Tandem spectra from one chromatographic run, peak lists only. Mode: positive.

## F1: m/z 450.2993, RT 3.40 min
205.0775 (588), 223.0591 (559), 251.1719 (970), 253.1359 (676), 267.1631 (647), 270.1314 (588), 277.1398 (661), 279.1512 (764), 289.2219 (676), 299.0959 (602), 310.1967 (794), 313.1198 (647), 342.0945 (676), 349.1981 (588), 366.0609 (764), 381.2319 (617), 389.3647 (735), 392.1499 (764), 411.1487 (999), 412.0817 (720), 415.4984 (676), 443.1215 (632)

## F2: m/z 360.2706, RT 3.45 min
125.0947 (295), 135.0822 (314), 148.1272 (302), 160.1373 (999), 162.0721 (302), 173.1257 (352), 179.0780 (358), 188.1160 (352), 199.1427 (565), 204.0640 (314), 208.0921 (333), 243.1469 (276), 244.0788 (408), 273.2309 (239), 282.1447 (371), 309.2053 (276), 313.1018 (239), 313.1828 (327), 314.2155 (258), 323.1931 (333), 343.1550 (251), 358.3268 (371)

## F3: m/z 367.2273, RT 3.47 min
123.0443 (563), 193.1524 (517), 195.1406 (505), 206.9482 (597), 223.2074 (551), 233.1693 (540), 251.1322 (999), 257.1871 (654), 267.0750 (701), 291.1619 (528), 293.1324 (873), 294.0956 (563), 307.1129 (471), 309.1693 (999), 320.0595 (517), 325.1889 (494), 333.1646 (494), 344.9194 (528), 349.2014 (816), 349.2423 (494), 365.0712 (505), 365.1921 (884)

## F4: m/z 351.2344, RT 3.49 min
119.0833 (444), 137.0973 (342), 138.0964 (388), 149.0611 (296), 181.0515 (472), 181.1238 (518), 195.1378 (527), 219.8545 (342), 231.9675 (407), 235.0995 (370), 236.1069 (999), 236.8332 (379), 240.1431 (333), 249.1101 (342), 252.3115 (342), 258.9678 (314), 289.1132 (444), 293.1363 (795), 295.8863 (361), 319.2127 (351), 349.1526 (703), 349.1991 (546)

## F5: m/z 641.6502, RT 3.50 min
151.0406 (614), 189.1246 (552), 211.0999 (802), 244.7975 (500), 268.1363 (614), 272.2055 (999), 299.1885 (520), 311.1189 (999), 313.0859 (781), 346.0661 (604), 357.1237 (676), 398.0791 (500), 415.2018 (552), 521.1799 (520), 560.2064 (645), 590.1578 (760), 597.5340 (593), 606.8812 (500), 611.5278 (687), 614.5878 (718), 638.7585 (520), 639.3429 (718)

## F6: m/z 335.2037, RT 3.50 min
113.0210 (824), 137.0530 (613), 155.1204 (666), 174.9714 (789), 195.0322 (631), 197.0691 (719), 224.0526 (649), 231.1378 (877), 238.9942 (999), 247.0153 (754), 255.7402 (824), 275.1190 (701), 276.1201 (631), 277.0766 (911), 283.1345 (911), 287.0461 (613), 301.1711 (666), 303.1255 (649), 304.1242 (613), 313.1053 (911), 333.1737 (771), 333.1871 (771)

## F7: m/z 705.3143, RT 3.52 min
79.0574 (149), 124.0774 (149), 127.0409 (155), 129.1016 (144), 139.0757 (146), 177.0969 (146), 181.0496 (999), 182.0532 (306), 199.0612 (201), 204.0925 (141), 228.7538 (141), 241.0878 (141), 271.1166 (168), 325.0909 (204), 343.1027 (455), 345.1138 (168), 363.2181 (141), 379.2060 (149), 634.7914 (185), 684.2131 (166), 703.2502 (298), 703.6091 (174)

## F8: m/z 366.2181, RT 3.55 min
111.0830 (631), 113.1057 (806), 120.0931 (894), 159.0788 (771), 240.1863 (631), 251.1780 (579), 267.1532 (771), 293.9213 (631), 295.1512 (701), 304.1764 (631), 305.2498 (613), 309.0024 (859), 309.2263 (701), 319.0706 (789), 321.1607 (683), 325.0598 (683), 328.0266 (719), 347.1814 (999), 348.0719 (683), 349.1755 (683), 354.6596 (631), 359.1599 (806)

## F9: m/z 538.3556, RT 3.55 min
127.1149 (753), 175.0688 (676), 177.1102 (661), 237.0998 (661), 272.2088 (799), 279.1443 (799), 287.1676 (891), 298.0400 (692), 298.1156 (861), 311.2489 (753), 327.1262 (723), 327.1550 (830), 335.2129 (769), 481.0146 (676), 481.1828 (676), 491.9351 (861), 507.9041 (922), 519.3271 (661), 521.1801 (661), 525.2678 (676), 535.1335 (999), 535.3546 (845)

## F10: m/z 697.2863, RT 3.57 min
210.0950 (999), 210.1325 (950), 218.1170 (753), 223.0916 (868), 291.1541 (770), 297.9473 (786), 340.0764 (966), 343.2399 (835), 351.1803 (786), 352.2445 (884), 353.2032 (852), 355.1655 (802), 407.1395 (901), 439.2004 (770), 479.0308 (852), 485.2883 (950), 509.2281 (802), 544.1808 (770), 552.6580 (786), 667.8522 (884), 668.3975 (999), 695.5977 (933)

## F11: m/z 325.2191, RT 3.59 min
99.0468 (884), 174.1563 (551), 190.1633 (538), 202.1892 (487), 227.0953 (525), 229.0910 (576), 251.0582 (500), 251.1632 (628), 256.8203 (743), 259.1697 (653), 263.1931 (576), 267.1661 (564), 276.0738 (781), 283.2690 (551), 291.1981 (589), 307.1930 (500), 309.1143 (500), 309.2123 (704), 309.6674 (525), 323.1216 (653), 323.1488 (999), 323.1868 (628)

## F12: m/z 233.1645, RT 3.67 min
116.9647 (678), 128.0636 (728), 131.0535 (999), 139.9973 (559), 153.1316 (813), 173.0552 (745), 173.0865 (508), 175.1505 (864), 188.9824 (559), 192.1554 (931), 192.9756 (661), 193.1193 (864), 195.0990 (745), 203.0760 (474), 203.1724 (678), 204.1551 (491), 206.0304 (559), 206.0932 (745), 231.0868 (745), 231.1469 (897)

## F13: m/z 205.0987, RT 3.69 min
105.0695 (473), 115.0521 (999), 128.9863 (579), 133.0706 (704), 147.0418 (347), 162.9805 (421), 163.0364 (284), 169.0962 (484), 173.0656 (442), 174.0645 (421), 189.1329 (579), 190.0728 (389), 203.1101 (473)

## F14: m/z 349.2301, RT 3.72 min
107.0844 (593), 122.0784 (579), 159.0941 (536), 210.9876 (565), 211.0107 (565), 212.1338 (565), 230.9083 (854), 238.9762 (593), 240.0973 (782), 257.8039 (825), 266.2891 (999), 281.1599 (753), 289.0969 (652), 293.2329 (796), 297.0896 (680), 308.0731 (753), 309.7275 (637), 313.2397 (593), 314.1773 (593), 340.1467 (550), 341.7599 (565), 347.1751 (550)

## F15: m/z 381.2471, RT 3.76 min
107.0493 (691), 167.1146 (823), 187.0669 (691), 195.0019 (543), 209.0439 (676), 213.1058 (602), 216.0793 (705), 217.0428 (676), 219.1766 (705), 230.0290 (529), 258.0914 (852), 265.1438 (587), 267.1502 (602), 289.1441 (558), 307.0782 (587), 320.1204 (705), 321.1752 (691), 322.9180 (705), 363.2602 (573), 365.2086 (867), 379.1935 (999), 379.2220 (852)

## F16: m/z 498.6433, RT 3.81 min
150.1052 (690), 166.0920 (543), 188.1056 (629), 215.1264 (555), 217.1246 (555), 221.1458 (641), 233.1479 (543), 243.0413 (530), 243.1530 (653), 254.0720 (567), 256.0457 (543), 283.0913 (530), 323.1285 (617), 355.0455 (592), 360.8777 (592), 376.2122 (592), 393.2299 (999), 441.1505 (987), 461.3302 (641), 463.5042 (950), 495.2552 (653), 496.9795 (555)

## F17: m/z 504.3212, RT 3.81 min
145.0311 (787), 165.0958 (878), 177.1127 (802), 227.1312 (757), 235.1364 (711), 245.1369 (696), 278.0877 (711), 305.1801 (757), 306.1473 (681), 325.1313 (620), 329.2169 (620), 351.1937 (681), 362.0733 (833), 371.2109 (636), 424.2773 (666), 429.6848 (696), 439.8927 (954), 443.1544 (681), 482.9366 (711), 496.7044 (954), 501.2649 (651), 501.9607 (999)

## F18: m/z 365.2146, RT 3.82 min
107.0862 (494), 134.0423 (556), 147.0585 (577), 149.1291 (463), 161.9505 (504), 167.0744 (546), 167.1118 (577), 195.1005 (504), 236.0773 (463), 247.0756 (484), 249.1400 (525), 267.1515 (999), 285.1106 (535), 285.1375 (504), 287.1877 (504), 305.2496 (484), 315.6776 (556), 324.0486 (515), 349.2162 (525), 357.0996 (546), 363.1247 (597), 363.1765 (618)

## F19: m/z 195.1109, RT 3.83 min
103.0314 (982), 113.0592 (914), 133.0523 (745), 133.0684 (728), 135.0060 (779), 135.0314 (660), 137.0159 (829), 139.0782 (745), 146.9790 (711), 149.0126 (677), 151.1190 (779), 152.0549 (796), 161.0630 (762), 171.8791 (779), 172.0565 (863), 175.0795 (745), 177.0054 (677), 184.9579 (880), 186.0611 (999), 192.9756 (779), 193.0865 (863), 193.1167 (982)

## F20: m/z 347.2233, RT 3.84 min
110.9887 (714), 112.9873 (660), 134.1193 (839), 177.0043 (749), 183.1005 (767), 211.1754 (856), 251.1687 (696), 258.9745 (678), 267.1631 (785), 275.2035 (910), 281.0428 (731), 286.1738 (785), 287.1206 (785), 289.1542 (696), 293.2069 (714), 304.1314 (999), 304.2043 (642), 311.2133 (910), 312.2259 (785), 318.1756 (714), 329.0946 (874), 329.1848 (731)

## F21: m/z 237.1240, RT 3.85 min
94.0667 (671), 95.0439 (803), 113.9646 (803), 142.9300 (737), 149.0929 (655), 155.1107 (639), 176.1503 (720), 177.0150 (770), 183.0845 (901), 192.0866 (688), 195.1186 (720), 196.1569 (999), 203.1102 (852), 208.0694 (671), 209.0811 (737), 210.8690 (835), 217.1220 (671), 218.0456 (868), 221.0337 (835), 224.0142 (688), 226.0981 (835), 235.1887 (671)

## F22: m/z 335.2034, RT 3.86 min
97.0312 (439), 131.0013 (561), 167.0632 (609), 167.8203 (548), 168.0575 (524), 184.0497 (475), 229.7846 (378), 240.3038 (415), 244.2097 (390), 249.0821 (536), 253.9234 (366), 260.1737 (451), 274.0345 (463), 275.0963 (609), 276.0477 (548), 280.0863 (451), 288.0691 (512), 299.1270 (500), 319.1812 (378), 333.1709 (463), 333.1801 (536), 333.2061 (999)

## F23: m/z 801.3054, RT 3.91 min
159.0261 (605), 163.0795 (703), 205.0460 (592), 225.0935 (605), 321.0929 (654), 326.0796 (666), 350.1132 (555), 370.1422 (531), 387.1436 (999), 411.0438 (567), 417.1641 (543), 421.1026 (567), 437.1259 (851), 442.7693 (777), 463.2346 (654), 506.2192 (642), 633.1329 (592), 660.6818 (543), 730.1861 (567), 753.2469 (666), 786.3185 (728), 797.4009 (678)

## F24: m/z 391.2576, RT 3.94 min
97.1016 (386), 157.8513 (544), 184.1359 (445), 199.0857 (623), 205.1201 (475), 231.1243 (811), 245.1357 (920), 248.0339 (584), 252.0745 (396), 262.1259 (396), 317.2425 (406), 330.2108 (406), 347.1257 (534), 356.2316 (514), 361.1615 (504), 373.2234 (999), 376.1235 (465), 377.1316 (643), 377.2127 (514), 383.1963 (524), 389.1950 (386), 389.2386 (415)

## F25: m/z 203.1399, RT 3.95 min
112.0520 (219), 113.0168 (325), 125.0991 (487), 129.0902 (430), 139.0746 (731), 140.0702 (390), 157.0907 (309), 157.1220 (585), 159.1189 (406), 163.0718 (366), 164.0033 (349), 171.0919 (585), 185.0958 (366), 185.1227 (999), 201.0673 (325)

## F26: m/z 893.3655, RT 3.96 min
187.0775 (675), 205.0545 (597), 235.1121 (714), 248.0934 (701), 280.1991 (636), 319.0847 (636), 329.1303 (636), 331.1154 (636), 338.6831 (610), 355.1168 (623), 407.2115 (701), 417.1667 (727), 446.7688 (701), 513.3497 (753), 567.0806 (779), 568.6693 (649), 605.2153 (999), 657.2179 (675), 746.7283 (701), 790.2460 (662), 845.2960 (714), 891.4908 (740)

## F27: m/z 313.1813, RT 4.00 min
123.0840 (709), 124.9523 (516), 137.0950 (725), 151.0822 (564), 163.0617 (596), 175.0293 (741), 177.0704 (709), 183.0412 (548), 201.8385 (644), 239.0004 (596), 239.0465 (612), 245.1184 (548), 251.1603 (838), 252.1693 (838), 267.1239 (805), 272.2614 (467), 275.1587 (532), 283.0982 (693), 292.2144 (403), 293.1711 (870), 293.3245 (500), 311.1633 (999)

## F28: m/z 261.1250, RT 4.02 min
139.0756 (850), 163.8784 (106), 207.8452 (255), 213.0967 (999), 229.0517 (701)

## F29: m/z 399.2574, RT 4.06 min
123.1347 (656), 158.0237 (999), 182.0891 (671), 187.1618 (921), 224.2789 (687), 232.2068 (827), 242.1331 (812), 267.1659 (687), 279.2271 (656), 285.9677 (718), 292.1325 (812), 315.9710 (624), 340.0651 (733), 351.2122 (687), 361.2633 (687), 363.2633 (733), 379.2405 (749), 382.2166 (796), 383.2388 (671), 397.1146 (640), 397.1905 (656), 397.2534 (812)

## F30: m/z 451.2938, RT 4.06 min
107.0882 (190), 153.0723 (216), 153.0945 (175), 193.1302 (167), 245.0714 (201), 251.0800 (194), 285.1240 (262), 311.1924 (194), 314.2365 (186), 316.1620 (220), 328.1056 (209), 332.3948 (247), 333.1680 (232), 361.2368 (179), 362.4444 (198), 365.0748 (171), 378.1755 (198), 393.2235 (205), 394.1458 (190), 395.1737 (175), 448.2336 (179), 449.2497 (999)

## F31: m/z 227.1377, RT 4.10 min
107.0101 (518), 108.0171 (456), 125.1014 (641), 129.0564 (604), 131.0535 (469), 140.9643 (555), 149.0515 (555), 151.0373 (999), 151.1311 (469), 153.0701 (518), 158.0615 (543), 165.1650 (395), 166.9756 (592), 171.1076 (568), 185.1067 (432), 186.9606 (493), 198.1855 (604), 208.1755 (727), 214.9982 (444), 216.1172 (752), 221.9280 (715), 225.1085 (530)

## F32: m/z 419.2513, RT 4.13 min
98.9894 (354), 109.9242 (397), 118.0909 (411), 134.0781 (347), 142.0771 (390), 181.0517 (354), 181.0891 (531), 191.0725 (369), 217.0985 (376), 229.0671 (361), 231.1218 (701), 245.1441 (850), 300.1017 (340), 303.1639 (397), 304.0031 (383), 310.6876 (347), 330.1135 (347), 335.7417 (347), 359.1468 (602), 386.1388 (354), 401.2168 (999), 401.2623 (559)

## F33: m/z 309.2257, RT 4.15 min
99.0450 (573), 105.0696 (294), 111.0790 (333), 175.0743 (333), 181.1241 (341), 224.1662 (341), 227.1676 (356), 233.8691 (387), 237.1522 (503), 268.0879 (364), 273.1786 (325), 275.1995 (356), 283.0919 (302), 284.0583 (999), 287.0972 (333), 291.0627 (325), 291.1578 (333), 291.1958 (372), 292.1536 (387), 293.1602 (380), 294.2185 (380), 307.1929 (310)

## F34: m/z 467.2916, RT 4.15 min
111.0433 (450), 137.0905 (460), 145.9676 (430), 163.0391 (420), 193.0477 (519), 213.1262 (500), 216.1204 (490), 229.1576 (420), 251.1247 (490), 275.1557 (480), 285.1683 (519), 293.0931 (599), 330.0377 (450), 386.1437 (509), 387.2433 (490), 391.2166 (579), 428.4531 (480), 438.0714 (440), 456.9177 (759), 461.9254 (480), 465.2546 (999), 465.3192 (729)

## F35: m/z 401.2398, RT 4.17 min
83.1088 (821), 153.0923 (805), 156.0837 (725), 157.0699 (999), 179.0330 (660), 213.0506 (821), 214.1355 (660), 217.1425 (692), 227.1256 (677), 231.1441 (692), 245.1435 (837), 262.0517 (950), 269.1282 (692), 308.1602 (966), 337.1070 (725), 339.1855 (692), 363.0099 (789), 363.2640 (757), 369.1822 (854), 386.0341 (709), 386.1358 (692), 387.2315 (725)

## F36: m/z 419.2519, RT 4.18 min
118.0499 (139), 133.1074 (133), 139.0740 (130), 165.0629 (175), 171.1009 (229), 173.0474 (153), 191.0647 (153), 220.1145 (164), 227.1280 (419), 245.1385 (235), 266.1136 (133), 269.1805 (130), 325.0673 (147), 373.1773 (136), 378.1917 (156), 381.3097 (156), 383.2101 (235), 384.2055 (309), 387.2361 (130), 401.2174 (999), 402.2281 (280), 417.1530 (187)

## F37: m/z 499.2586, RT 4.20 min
109.9157 (211), 113.0612 (237), 137.0651 (242), 154.0959 (229), 177.1101 (229), 248.0558 (202), 254.1387 (202), 261.1118 (999), 262.1122 (215), 264.0816 (197), 284.1203 (215), 289.0016 (215), 293.1813 (206), 328.1455 (273), 329.0365 (229), 347.1627 (215), 355.2556 (193), 436.7805 (282), 467.2522 (278), 480.3381 (193), 487.8561 (273), 497.2389 (650)

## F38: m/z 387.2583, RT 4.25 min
102.1265 (430), 137.0671 (504), 154.8604 (607), 190.0756 (448), 199.0971 (999), 227.1255 (401), 229.1334 (430), 239.1698 (420), 244.1101 (625), 255.2697 (560), 275.2117 (747), 296.9898 (476), 297.0996 (495), 309.0691 (458), 315.1584 (430), 329.1740 (411), 329.2029 (420), 350.1060 (467), 351.2240 (401), 369.2271 (476), 371.2114 (579), 385.2485 (532)

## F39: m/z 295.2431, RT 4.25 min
82.8677 (434), 96.0886 (374), 107.0472 (356), 142.1198 (400), 145.0864 (321), 160.1321 (999), 171.1025 (964), 182.1297 (382), 193.1443 (452), 194.1330 (417), 211.1667 (400), 221.1165 (365), 236.0439 (339), 241.0478 (348), 249.1731 (287), 249.2234 (287), 266.2206 (487), 275.2117 (295), 277.1464 (304), 277.2149 (339), 278.2176 (408), 293.2432 (374)

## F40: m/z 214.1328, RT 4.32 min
95.0905 (424), 121.0986 (545), 151.9029 (863), 174.9953 (999), 175.8546 (76), 179.0970 (605)

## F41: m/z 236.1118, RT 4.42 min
137.0276 (419), 144.0337 (68), 156.0824 (364), 167.0401 (716), 171.0349 (743), 177.0875 (999), 177.9934 (486), 189.0236 (621), 196.0761 (392), 197.9812 (661), 209.1559 (473), 216.0882 (729), 218.0086 (500), 234.0792 (594), 234.1766 (459)

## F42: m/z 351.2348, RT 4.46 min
139.0265 (397), 156.9526 (358), 215.1500 (236), 236.0775 (343), 261.0089 (320), 263.1771 (313), 269.2195 (229), 271.1843 (297), 278.2142 (275), 292.8477 (275), 293.1747 (229), 298.1570 (244), 301.1472 (366), 305.9109 (366), 311.1613 (297), 317.1647 (336), 318.2040 (259), 326.1373 (282), 328.1926 (374), 329.7303 (351), 346.7405 (381), 349.1936 (999)

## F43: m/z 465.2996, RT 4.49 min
140.1080 (658), 147.0441 (552), 169.1065 (576), 174.0303 (529), 177.1076 (658), 201.0929 (517), 205.1230 (482), 237.0907 (611), 247.1322 (505), 252.1315 (517), 263.1286 (529), 321.1287 (529), 373.7962 (588), 376.2279 (646), 422.6928 (717), 430.2629 (588), 445.2477 (494), 451.2644 (658), 459.2215 (517), 463.2386 (999), 463.2659 (928), 463.3101 (599)

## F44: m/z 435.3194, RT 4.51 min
135.1147 (382), 139.1133 (382), 157.8964 (507), 164.1512 (351), 189.1219 (343), 199.1728 (289), 219.2041 (367), 227.2184 (375), 237.2204 (999), 237.2561 (304), 238.2238 (359), 252.0778 (296), 255.1996 (296), 255.2317 (897), 256.2295 (375), 275.1125 (312), 303.1742 (351), 318.6549 (375), 365.1018 (367), 415.2345 (819), 425.1677 (437), 433.2360 (780)

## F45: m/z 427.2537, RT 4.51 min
109.1015 (425), 116.0453 (553), 147.0466 (595), 159.0789 (489), 163.0414 (521), 227.1644 (521), 237.0784 (446), 249.1856 (521), 269.0529 (425), 275.1951 (553), 297.1406 (436), 309.1494 (414), 311.1296 (467), 315.1583 (500), 315.7415 (425), 365.1360 (404), 365.2007 (393), 376.2897 (414), 409.2263 (446), 425.2136 (999), 425.2483 (765), 425.2919 (404)

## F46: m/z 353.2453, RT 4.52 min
98.0058 (51), 107.0904 (227), 111.0789 (211), 119.0921 (82), 131.0877 (57), 133.1050 (247), 155.1105 (211), 158.9710 (237), 172.0800 (293), 185.8086 (299), 187.1103 (190), 197.1306 (268), 213.0214 (113), 218.1788 (190), 297.1955 (196), 303.1638 (211), 311.2665 (57), 321.0181 (180), 323.6943 (108), 323.8483 (293), 337.2126 (139), 351.2126 (999)

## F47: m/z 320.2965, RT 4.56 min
131.0878 (163), 144.0026 (173), 174.8269 (186), 178.0465 (147), 188.1299 (157), 191.0977 (157), 200.0445 (176), 217.1220 (135), 237.2242 (285), 241.1499 (135), 243.1380 (163), 253.7268 (151), 266.2481 (234), 271.0939 (179), 273.1128 (144), 284.2547 (160), 285.2668 (231), 286.1571 (151), 286.2649 (141), 302.2706 (999), 303.2732 (135), 318.1616 (151)

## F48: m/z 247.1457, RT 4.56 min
104.0622 (649), 106.0797 (824), 106.9917 (526), 156.0017 (929), 187.0941 (631), 187.1486 (807), 191.0757 (771), 217.1220 (631), 239.1237 (403), 239.2961 (929), 245.0968 (999), 245.1903 (613)

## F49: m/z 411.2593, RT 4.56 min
111.0790 (551), 149.0975 (576), 150.0933 (820), 189.0154 (500), 189.1412 (512), 193.0891 (474), 227.1286 (666), 241.1653 (615), 249.1795 (576), 293.1953 (525), 299.1339 (538), 321.1396 (615), 366.1486 (551), 377.2248 (500), 386.1671 (474), 389.2784 (500), 394.2612 (512), 397.2723 (704), 408.2043 (551), 409.1831 (551), 409.2162 (999), 409.2637 (961)

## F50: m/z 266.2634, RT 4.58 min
108.0916 (521), 123.0422 (535), 124.9836 (666), 131.0035 (868), 139.0594 (232), 207.0974 (289), 209.1185 (492), 210.8979 (246), 225.2221 (622), 234.2227 (622), 235.0666 (232), 237.1613 (999), 246.2259 (695), 249.1481 (405)

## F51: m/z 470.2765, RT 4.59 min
175.1243 (411), 212.1018 (579), 251.0931 (364), 281.1664 (504), 281.2065 (420), 322.2175 (476), 324.2282 (383), 333.1978 (411), 340.6752 (420), 348.1131 (364), 365.2010 (411), 383.1110 (364), 385.1392 (411), 410.9554 (364), 415.2076 (532), 419.2510 (383), 425.6688 (383), 437.3593 (383), 449.2927 (383), 453.1691 (411), 467.2657 (999), 468.1609 (383)

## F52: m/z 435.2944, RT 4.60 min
133.0845 (513), 151.0799 (531), 167.0760 (412), 187.0832 (303), 198.0315 (431), 209.0983 (449), 227.1316 (468), 233.1180 (303), 241.1807 (504), 243.1317 (348), 255.2125 (303), 255.2348 (303), 267.1274 (412), 341.1896 (303), 352.2244 (321), 353.2335 (339), 366.0838 (303), 371.1808 (330), 389.2117 (348), 419.9889 (412), 433.1901 (357), 433.2486 (999)

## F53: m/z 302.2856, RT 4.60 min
82.0131 (85), 89.8627 (75), 109.0061 (78), 135.0802 (86), 139.1135 (80), 141.9089 (85), 151.0090 (152), 156.9652 (75), 179.2089 (88), 183.1142 (89), 185.1828 (91), 203.0791 (88), 209.0841 (92), 213.1147 (78), 236.2355 (163), 237.2167 (75), 248.2347 (186), 263.1451 (77), 266.2144 (88), 266.2486 (999), 267.2504 (175), 284.2579 (188)

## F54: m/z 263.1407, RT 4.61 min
128.9820 (208), 139.0408 (278), 145.1033 (264), 147.1168 (236), 159.0691 (319), 166.1719 (229), 169.0187 (278), 174.9954 (381), 187.2113 (347), 191.0153 (146), 197.0080 (257), 203.1047 (347), 220.0025 (132), 227.0598 (201), 228.0264 (222), 239.0223 (312), 245.1905 (215), 260.8291 (236), 261.1141 (999), 261.2246 (62), 261.2954 (104), 261.3275 (90)

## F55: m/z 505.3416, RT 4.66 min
125.0614 (429), 133.1005 (374), 151.0725 (374), 159.0213 (390), 173.0814 (328), 183.1006 (344), 198.0903 (523), 215.0859 (593), 229.1214 (461), 250.0630 (351), 262.9836 (461), 283.2056 (500), 299.1063 (351), 362.2179 (344), 386.1944 (359), 413.2640 (336), 419.2307 (374), 435.1978 (351), 468.2898 (374), 475.1408 (382), 487.2565 (484), 503.2927 (999)

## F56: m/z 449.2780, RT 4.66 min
151.0970 (968), 169.0111 (761), 185.1177 (666), 193.1250 (761), 241.1467 (698), 247.1508 (714), 251.1222 (730), 259.1219 (698), 290.1128 (682), 293.2055 (666), 308.1497 (666), 357.2845 (698), 361.1922 (777), 401.9683 (698), 403.1630 (777), 403.2181 (714), 420.2173 (809), 421.1602 (698), 422.2023 (698), 423.1064 (745), 429.2381 (983), 449.2803 (999)

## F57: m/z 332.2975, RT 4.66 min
97.0645 (852), 126.1387 (485), 130.0917 (837), 135.0060 (779), 139.0759 (470), 173.0631 (690), 178.1208 (720), 200.1347 (661), 223.2166 (573), 228.0743 (676), 253.0046 (617), 254.0851 (544), 262.1194 (514), 273.1062 (676), 279.1844 (706), 285.1615 (749), 292.0923 (749), 304.0031 (940), 306.1826 (999), 315.2645 (617), 330.1753 (676), 330.2003 (926)

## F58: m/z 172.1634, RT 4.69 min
113.0191 (829), 130.0101 (754), 130.9659 (999), 140.1057 (207), 140.8393 (622), 156.0067 (735)

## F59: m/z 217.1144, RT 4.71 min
97.1037 (917), 122.8723 (82), 160.0745 (770), 163.8163 (82), 174.9900 (999), 197.0526 (721), 213.2569 (901)

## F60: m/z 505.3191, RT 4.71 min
135.0477 (274), 169.0988 (301), 173.0945 (417), 175.0453 (445), 209.1185 (287), 250.0882 (329), 251.1286 (322), 257.0471 (287), 284.9398 (287), 285.9888 (356), 313.0846 (322), 338.2113 (287), 346.2517 (294), 419.2348 (322), 442.2716 (356), 450.2719 (404), 460.7285 (376), 483.2130 (376), 487.2504 (363), 502.2871 (335), 503.2465 (465), 503.2973 (999)

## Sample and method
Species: Homo sapiens
MS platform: maXis
Extract: ethanol-water (1:1)
Clinical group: healthy
Method: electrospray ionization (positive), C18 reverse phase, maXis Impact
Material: skin swab
Project: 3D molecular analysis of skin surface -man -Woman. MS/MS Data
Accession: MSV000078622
